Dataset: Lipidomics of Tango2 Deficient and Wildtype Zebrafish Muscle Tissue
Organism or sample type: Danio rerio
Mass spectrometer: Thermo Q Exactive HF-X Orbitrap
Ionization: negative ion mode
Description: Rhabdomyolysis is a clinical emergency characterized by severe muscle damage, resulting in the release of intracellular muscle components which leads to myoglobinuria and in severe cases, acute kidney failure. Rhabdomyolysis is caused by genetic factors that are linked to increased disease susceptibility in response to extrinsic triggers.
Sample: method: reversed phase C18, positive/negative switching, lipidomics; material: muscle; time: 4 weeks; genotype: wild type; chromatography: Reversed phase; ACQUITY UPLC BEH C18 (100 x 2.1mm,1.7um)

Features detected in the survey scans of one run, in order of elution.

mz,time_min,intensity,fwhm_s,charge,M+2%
1642.1004,9.26,1.2e6,15,1,-
301.2175,9.26,1.1e6,7,-,-
1614.1116,9.26,1.1e6,5,1,-
1663.0858,9.26,1.1e6,5,1,-
697.5317,9.26,8.6e5,7,-,-
1622.0958,9.26,7.5e5,9,1,-
721.5883,9.26,7.0e5,19,-,-
218.9799,9.26,5.2e5,32,-,-
766.4757,9.26,5.1e5,5,-,-
683.0475,9.26,4.7e5,13,-,-
1668.1166,9.26,4.4e5,11,-,-
521.0219,9.26,3.6e5,11,-,-
602.4849,9.28,6.4e5,5,-,-
609.0347,9.28,4.6e5,8,-,-
870.5697,9.30,1.5e6,7,1,-
709.6482,9.30,1.3e6,20,1,-
840.5375,9.30,1.3e6,12,-,-
757.5530,9.30,9.1e5,8,-,-
367.0184,9.30,3.7e5,59,-,-
1581.0961,9.32,1.3e6,12,-,-
1596.0881,9.32,7.5e5,17,-,-
747.6124,9.32,5.3e5,13,-,-
718.4839,9.34,1.2e6,8,1,-
927.5994,9.34,1.1e6,12,-,-
796.5532,9.34,7.0e5,7,-,-
1013.4977,9.34,6.1e5,11,-,-
1573.0874,9.37,1.1e6,8,1,-
792.5154,9.37,8.7e5,7,-,-
1599.0957,9.37,7.9e5,9,-,-
279.2330,9.37,6.5e5,8,-,-
686.4780,9.37,5.3e5,7,-,-
715.6135,9.37,4.8e5,11,-,-
843.5448,9.39,1.3e6,25,-,-
863.5209,9.39,9.2e5,8,-,-
820.5509,9.39,7.6e5,12,-,-
699.6195,9.39,7.0e5,27,-,-
914.5239,9.39,6.3e5,5,-,-
768.4910,9.39,4.7e5,7,-,-
861.5923,9.39,4.2e5,11,-,-
277.2176,9.41,1.1e6,12,-,-
